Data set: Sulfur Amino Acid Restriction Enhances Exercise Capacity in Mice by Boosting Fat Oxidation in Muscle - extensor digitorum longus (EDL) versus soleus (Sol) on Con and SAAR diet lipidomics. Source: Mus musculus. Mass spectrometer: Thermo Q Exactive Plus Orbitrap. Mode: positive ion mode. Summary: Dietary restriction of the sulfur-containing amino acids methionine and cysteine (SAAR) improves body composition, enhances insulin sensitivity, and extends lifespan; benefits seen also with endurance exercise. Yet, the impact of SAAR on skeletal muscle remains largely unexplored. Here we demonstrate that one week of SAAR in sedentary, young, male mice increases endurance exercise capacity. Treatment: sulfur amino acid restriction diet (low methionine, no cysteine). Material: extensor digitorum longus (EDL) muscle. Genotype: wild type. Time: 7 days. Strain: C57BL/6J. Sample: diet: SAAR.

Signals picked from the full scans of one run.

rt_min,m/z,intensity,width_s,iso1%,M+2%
6.56,454.264,1.6e6,17,-,-
6.56,529.261,1.3e6,19,-,-
6.56,790.443,1.2e6,15,-,-
6.56,580.369,1.2e6,24,-,-
6.56,650.411,1.1e6,44,-,-
6.56,396.310,1.0e6,6,-,-
6.56,414.321,1.0e6,8,-,-
6.56,594.384,1.0e6,17,-,-
6.56,562.358,1.0e6,53,-,-
6.56,624.395,9.3e5,19,-,-
6.56,860.484,9.3e5,12,-,-
6.56,680.421,8.7e5,47,-,-
6.56,858.469,8.3e5,17,-,-
6.56,415.232,7.4e5,18,-,-
6.56,876.479,7.3e5,11,-,-
6.56,564.374,7.3e5,17,-,-
6.56,570.348,6.6e5,19,-,-
6.56,636.395,6.5e5,22,-,-
6.56,546.363,6.3e5,18,-,-
6.56,733.361,6.1e5,14,-,-
6.56,874.464,6.0e5,8,-,-
6.56,610.306,6.0e5,18,-,-
6.56,568.369,5.6e5,14,-,-
6.58,716.406,2.5e6,15,41,-
6.58,630.332,2.3e6,14,-,-
6.58,255.159,1.9e6,11,-,-
6.58,538.322,1.8e6,28,-,-
6.58,802.442,1.7e6,17,38,-
6.58,450.233,1.7e6,30,-,-
6.58,263.164,1.6e6,24,-,-
6.58,341.195,1.6e6,28,-,-
6.58,880.473,1.6e6,10,-,-
6.58,341.232,1.5e6,11,-,-
6.58,517.261,1.4e6,11,-,-
6.58,730.422,1.4e6,17,-,-
6.58,279.122,1.3e6,6,-,-
6.58,526.322,1.2e6,12,-,-
6.58,668.348,1.1e6,21,-,-
6.58,520.348,1.1e6,33,-,-
6.58,332.206,1.1e6,19,-,-
6.58,612.358,1.1e6,46,-,-
6.58,800.427,9.9e5,15,-,-
6.58,490.337,9.6e5,40,-,-
6.58,455.225,9.0e5,17,-,-
6.58,587.303,9.0e5,14,-,-
6.58,774.448,8.8e5,12,-,-
6.58,297.169,8.1e5,32,-,-
6.58,422.238,7.5e5,37,-,-
6.58,544.347,7.3e5,18,-,-
6.58,714.426,7.1e5,21,-,-
6.58,661.340,5.6e5,15,-,-
6.60,786.447,1.5e6,19,-,-
6.60,726.390,1.4e6,26,-,-
6.60,452.284,1.2e6,14,-,-
6.60,616.353,1.1e6,15,-,-
6.60,878.458,1.1e6,10,-,-
6.60,700.374,1.0e6,21,-,-
6.60,702.390,9.2e5,6,-,-
6.60,527.246,7.6e5,21,-,-
6.60,590.390,7.3e5,72,-,-
6.60,540.265,6.3e5,10,-,-
6.63,542.317,2.4e6,14,-,-
6.63,494.259,2.4e6,18,-,-
6.63,712.411,2.2e6,18,33,-
6.63,804.421,2.2e6,12,47,-
6.63,700.411,1.7e6,18,-,-
6.63,594.312,1.6e6,25,-,-
6.63,737.356,1.5e6,8,-,-
6.63,784.432,1.4e6,25,-,-
6.63,356.279,1.0e6,19,-,-
6.63,443.225,1.0e6,15,-,-
6.63,659.324,8.5e5,12,-,-
6.63,652.390,8.3e5,51,-,-
6.63,758.416,7.8e5,14,-,-
6.63,643.328,7.6e5,11,-,-
6.63,770.452,7.6e5,18,-,-
6.63,818.437,6.8e5,24,-,-
6.65,464.285,2.4e6,24,-,-
6.65,464.248,2.3e6,29,-,-
6.65,652.353,2.3e6,19,-,-
6.65,552.337,2.0e6,39,-,-
6.65,710.395,2.0e6,25,38,-
6.65,626.337,2.0e6,24,-,-
6.65,628.353,1.8e6,11,-,-
6.65,281.174,1.8e6,21,-,-
6.65,372.237,1.8e6,30,-,-
6.65,376.196,1.7e6,14,-,-
6.65,283.190,1.6e6,11,-,-
6.65,328.211,1.5e6,14,-,-
6.65,580.296,1.5e6,22,-,-
6.65,640.390,1.4e6,32,-,-
6.65,684.379,1.2e6,28,-,-
6.65,708.379,1.1e6,25,-,-
6.65,513.266,1.0e6,11,-,-
6.65,668.385,1.0e6,40,-,-
6.65,585.288,1.0e6,18,-,-
6.65,297.205,9.9e5,21,-,-
6.65,639.341,9.8e5,25,-,-
6.65,842.473,9.1e5,12,-,-
6.65,904.510,8.3e5,8,-,-
6.65,342.190,8.0e5,19,-,-
6.65,466.228,8.0e5,7,-,-
6.65,439.230,7.1e5,12,-,-
6.67,402.284,2.3e6,22,-,-
6.67,425.214,2.0e6,14,-,-
6.67,626.374,2.0e6,28,-,-
6.67,666.405,1.9e6,37,-,-
6.67,620.363,1.8e6,29,-,-
6.67,598.307,1.7e6,18,-,-
6.67,920.506,1.7e6,15,55,-
6.67,647.324,1.6e6,22,-,-
6.67,330.227,1.5e6,15,-,-
6.67,351.177,1.5e6,8,-,-
6.67,594.348,1.4e6,44,-,-
6.67,596.363,1.4e6,33,-,-
6.67,388.232,1.4e6,19,-,-
6.67,329.195,1.4e6,11,-,-
6.67,793.382,1.3e6,11,-,-
6.67,360.201,1.3e6,28,-,-
6.67,378.248,1.3e6,11,-,-
6.67,672.343,1.3e6,12,-,-
6.67,654.333,1.2e6,25,-,-
6.67,283.153,1.0e6,12,-,-
6.67,740.442,1.0e6,37,-,-
6.67,631.329,9.5e5,15,-,-
6.67,721.361,9.4e5,18,-,-
6.67,355.211,9.2e5,18,-,-
6.67,692.384,8.8e5,35,-,-
6.67,339.180,8.6e5,26,-,-
6.67,724.374,8.6e5,17,-,-
6.67,840.458,7.3e5,7,-,-
6.67,501.267,7.3e5,10,-,-
6.70,636.358,2.3e6,24,-,-
6.70,756.437,2.0e6,24,41,-
6.70,270.148,1.9e6,8,-,-
6.70,520.275,1.5e6,24,-,-
6.70,515.284,1.4e6,14,-,-
6.70,830.474,1.2e6,22,-,-
6.70,380.227,1.1e6,21,-,-
6.70,768.437,1.1e6,30,-,-
6.70,860.448,1.0e6,17,-,-
6.70,623.347,9.8e5,21,-,-
6.70,782.416,8.6e5,19,-,-
6.70,291.159,8.5e5,15,-,-
6.70,569.292,6.7e5,10,-,-
6.72,712.374,2.1e6,25,41,-
6.72,844.453,1.6e6,25,46,-
6.72,786.411,1.6e6,22,-,-
6.72,661.303,1.1e6,10,-,-
6.72,842.437,1.1e6,21,-,-
6.72,696.416,1.1e6,46,-,-
6.72,381.226,1.1e6,22,-,-
6.72,335.182,1.1e6,8,-,-
6.72,432.222,1.0e6,14,-,-
6.72,650.337,1.0e6,24,-,-
6.72,407.203,9.3e5,19,-,-
6.72,397.221,9.0e5,15,-,-
6.72,544.311,7.8e5,10,-,-
6.74,573.288,2.5e6,21,-,-
6.74,342.227,2.5e6,12,-,-
6.74,552.301,2.4e6,22,-,-
6.74,524.270,2.3e6,15,-,-
6.74,770.416,2.3e6,31,-,-
6.74,309.169,2.2e6,18,-,-
6.74,504.280,2.0e6,21,-,-
6.74,719.345,1.9e6,14,-,-
6.74,608.327,1.9e6,33,-,-
6.74,610.343,1.9e6,26,-,-
6.74,323.185,1.8e6,24,-,-
6.74,752.406,1.7e6,22,-,-
6.74,546.327,1.7e6,28,-,-
6.74,497.235,1.6e6,18,-,-
6.74,506.259,1.6e6,21,-,-
6.74,483.255,1.4e6,17,-,-
6.74,416.227,1.3e6,19,-,-
6.74,344.206,1.3e6,25,-,-
6.74,460.253,1.2e6,19,-,-
6.74,588.337,1.1e6,15,-,-
6.74,777.387,1.1e6,22,-,-
6.74,279.159,1.1e6,28,-,-
6.74,265.143,1.1e6,25,-,-
6.74,313.200,1.1e6,17,-,-
6.74,473.178,1.0e6,7,-,-
6.74,900.480,1.0e6,24,-,-
6.74,399.237,9.8e5,26,-,-
6.74,511.251,9.1e5,22,-,-
6.74,365.194,8.6e5,17,-,-
6.74,353.195,8.5e5,22,-,-
6.74,383.206,8.5e5,29,-,-
6.74,499.289,8.4e5,19,-,-
6.74,685.340,7.9e5,22,-,-
6.74,636.322,7.4e5,10,-,-
6.74,708.416,7.0e5,29,-,-
6.77,474.269,2.5e6,17,-,-
6.77,430.243,2.5e6,12,-,-
6.77,358.222,2.5e6,21,-,-
6.77,404.227,2.4e6,14,-,-
6.77,488.285,2.4e6,21,-,-
6.77,478.300,2.3e6,30,-,-
6.77,562.322,2.3e6,24,-,-
6.77,251.164,2.2e6,21,-,-
6.77,364.232,2.2e6,15,-,-
6.77,629.314,2.2e6,17,-,-
6.77,351.216,2.2e6,24,-,-
6.77,571.272,2.1e6,26,-,-
6.77,307.190,2.1e6,19,-,-
6.77,590.353,2.1e6,32,-,-
6.77,754.421,2.0e6,35,43,-
6.77,344.243,2.0e6,12,-,-
6.77,442.279,2.0e6,15,-,-
6.77,472.290,2.0e6,21,-,-
6.77,430.279,2.0e6,33,-,-
6.77,309.206,2.0e6,56,-,-
6.77,436.268,1.9e6,17,-,-
6.77,251.127,1.9e6,12,-,-
6.77,534.290,1.9e6,18,-,-
6.77,374.217,1.9e6,26,-,-
6.77,385.221,1.9e6,19,-,-
6.77,333.206,1.8e6,51,-,-
6.77,398.289,1.8e6,15,-,-
6.77,275.164,1.7e6,14,-,-
6.77,666.369,1.7e6,25,-,-
6.77,327.180,1.7e6,14,-,-
6.77,345.190,1.7e6,11,-,-
6.77,620.327,1.7e6,19,-,-
6.77,414.248,1.7e6,17,-,-
6.77,400.232,1.7e6,15,-,-
6.77,311.221,1.7e6,19,-,-
6.77,412.305,1.6e6,17,-,-
6.77,555.277,1.6e6,21,-,-
6.77,424.305,1.6e6,12,-,-
6.77,520.311,1.6e6,39,-,-
6.77,518.296,1.6e6,18,-,-
6.77,694.364,1.6e6,26,-,-
6.77,530.332,1.5e6,29,-,-
6.77,768.400,1.5e6,22,-,-
6.77,353.231,1.5e6,19,-,-
6.77,372.274,1.5e6,15,-,-
6.77,502.300,1.5e6,19,-,-
6.77,367.211,1.5e6,24,-,-
6.77,444.259,1.5e6,17,-,-
6.77,703.350,1.5e6,21,-,-
6.77,327.216,1.5e6,17,-,-
6.77,740.406,1.5e6,26,-,-
6.77,337.200,1.4e6,18,-,-
6.77,339.216,1.4e6,26,-,-
6.77,390.211,1.4e6,24,-,-
6.77,557.292,1.4e6,17,-,-
6.77,486.306,1.4e6,19,-,-
6.77,662.374,1.4e6,21,-,-
6.77,694.400,1.4e6,35,-,-
6.77,736.411,1.3e6,28,-,-
6.77,329.174,1.3e6,18,-,-
6.77,321.206,1.3e6,35,-,-
6.77,826.443,1.3e6,26,-,-
6.77,398.253,1.3e6,21,-,-
6.77,441.248,1.3e6,21,-,-
6.77,401.216,1.3e6,10,-,-
6.77,349.200,1.3e6,22,-,-
6.77,481.240,1.3e6,18,-,-
6.77,587.267,1.2e6,17,-,-
6.77,918.490,1.2e6,21,-,-
6.77,470.311,1.2e6,24,-,-
6.77,634.343,1.2e6,25,-,-
6.77,446.238,1.2e6,25,-,-
6.77,698.359,1.2e6,8,-,-
6.77,386.289,1.2e6,35,-,-
6.77,830.437,1.2e6,18,-,-
6.77,546.290,1.2e6,14,-,-
6.77,613.318,1.1e6,21,-,-
6.77,814.442,1.1e6,21,-,-
6.77,539.282,1.1e6,14,-,-
6.77,428.264,1.1e6,24,-,-
6.77,560.342,1.1e6,29,-,-
6.77,513.230,1.1e6,10,-,-
6.77,465.245,1.1e6,11,-,-
6.77,724.411,1.0e6,35,-,-
6.77,426.284,1.0e6,49,-,-
6.77,627.298,1.0e6,14,-,-
6.77,423.198,1.0e6,7,-,-
6.77,289.179,9.9e5,29,-,-
6.77,560.306,9.9e5,21,-,-
6.77,634.379,9.8e5,37,-,-
6.77,409.219,9.4e5,25,-,-
6.77,687.355,9.3e5,22,-,-
6.77,618.348,9.3e5,24,-,-
6.77,646.379,9.3e5,32,-,-
6.77,269.174,9.3e5,47,-,-
6.77,384.237,9.1e5,18,-,-
6.77,326.196,9.0e5,6,-,-
6.77,358.258,8.8e5,14,-,-
6.77,766.421,8.8e5,30,-,-
6.77,576.301,8.7e5,19,-,-
6.77,572.342,8.7e5,17,-,-
6.77,884.485,8.6e5,32,-,-
6.77,454.316,8.6e5,28,-,-
6.77,514.301,8.4e5,19,-,-
6.77,676.389,8.3e5,37,-,-
6.77,544.348,8.2e5,21,-,-
6.77,574.321,8.1e5,8,-,-
6.77,475.309,8.0e5,21,-,-
6.77,412.269,8.0e5,25,-,-
6.77,664.353,7.9e5,21,-,-
6.77,297.184,7.9e5,6,-,-
6.77,396.274,7.9e5,7,-,-
6.77,410.289,7.8e5,14,-,-
6.77,409.258,7.7e5,43,-,-
6.77,602.353,7.6e5,36,-,-
6.77,752.442,7.5e5,22,-,-
6.79,293.174,2.5e6,24,-,-
6.79,313.237,2.4e6,11,-,-
6.79,458.274,2.3e6,19,-,-
6.79,369.227,2.2e6,14,-,-
6.79,446.274,2.1e6,25,-,-
6.79,678.369,1.8e6,21,-,-
6.79,500.321,1.7e6,35,-,-
6.79,756.400,1.6e6,18,-,-
6.79,251.200,1.5e6,47,-,-
6.79,370.258,1.4e6,26,-,-
6.79,812.463,1.3e6,31,-,-
6.79,440.300,1.3e6,26,-,-
6.79,425.252,1.3e6,25,-,-
6.79,304.211,1.2e6,8,-,-
6.79,383.242,1.2e6,24,-,-
6.79,263.200,1.1e6,93,-,-
6.79,400.305,1.1e6,44,-,-
6.79,810.448,1.1e6,32,-,-
6.79,498.342,1.1e6,28,-,-
6.79,365.231,1.0e6,29,-,-
6.79,530.295,9.9e5,18,-,-
6.79,305.174,9.0e5,17,-,-
6.79,648.358,8.3e5,24,-,-
6.79,319.190,7.1e5,37,-,-
6.81,645.309,2.3e6,18,-,-
6.81,414.284,2.2e6,18,-,-
6.81,428.300,2.1e6,21,-,-
6.81,325.237,2.1e6,10,-,-
6.81,516.316,2.0e6,18,-,-
6.81,604.332,1.5e6,19,-,-
6.81,514.337,1.4e6,29,-,-
6.81,291.195,1.4e6,67,-,-
6.81,650.374,1.2e6,35,-,-
6.81,771.419,8.7e5,26,-,-
6.81,611.303,8.1e5,12,-,-
6.81,528.316,7.5e5,6,-,-
6.81,512.321,7.4e5,15,-,-
6.83,532.311,2.4e6,21,-,-
6.83,416.300,2.3e6,17,-,-
6.83,488.321,2.1e6,30,-,-
6.83,682.364,1.9e6,24,-,-
6.83,664.390,1.8e6,33,34,-
6.83,279.195,1.8e6,35,-,-
6.83,592.332,1.8e6,28,-,-
6.83,456.295,1.8e6,18,-,-
6.83,293.211,1.7e6,33,-,-
6.83,430.316,1.5e6,19,-,-
6.83,516.353,1.4e6,60,-,-
6.83,624.322,1.4e6,17,-,-
6.83,486.342,1.3e6,60,-,-
6.83,468.331,1.3e6,15,-,-
6.83,316.248,1.3e6,8,-,-
6.83,578.353,1.2e6,46,-,-
6.83,604.369,1.2e6,46,-,-
6.83,391.208,1.1e6,11,-,-
6.83,367.247,1.1e6,29,-,-
6.83,678.405,9.2e5,49,-,-
6.83,588.374,8.8e5,51,-,-
6.83,722.395,8.7e5,26,-,-
6.83,528.353,8.6e5,21,-,-
6.83,438.321,7.3e5,21,-,-
6.83,868.490,7.0e5,19,-,-
6.83,421.263,6.6e5,7,-,-
6.83,482.347,6.3e5,51,-,-
6.86,828.458,1.9e6,32,44,-
6.86,267.195,1.8e6,26,-,-
6.86,502.337,1.7e6,40,-,-
6.86,472.326,1.7e6,25,-,-
6.86,504.316,1.7e6,40,-,-
6.86,484.326,1.6e6,26,-,-
6.86,902.495,1.5e6,25,-,-
6.86,738.427,1.4e6,40,-,-
6.86,456.331,1.4e6,21,-,-
6.86,446.311,1.4e6,40,-,-
6.86,281.211,1.2e6,28,-,-
6.86,470.347,9.7e5,56,-,-
6.86,546.363,9.2e5,46,-,-
6.86,399.141,9.1e5,6,-,-
6.86,706.437,8.8e5,19,-,-
6.86,796.469,8.4e5,25,-,-
6.86,560.379,8.4e5,47,-,-
6.86,542.369,8.1e5,50,-,-
6.86,630.384,7.8e5,21,-,-
6.86,572.379,7.7e5,47,-,-
6.86,512.358,7.6e5,19,-,-
6.86,530.369,7.0e5,51,-,-
6.86,417.211,6.8e5,6,-,-
6.86,556.384,6.7e5,56,-,-
6.88,558.363,1.6e6,24,-,-
6.88,576.374,1.4e6,37,-,-
6.88,722.432,1.3e6,29,-,-
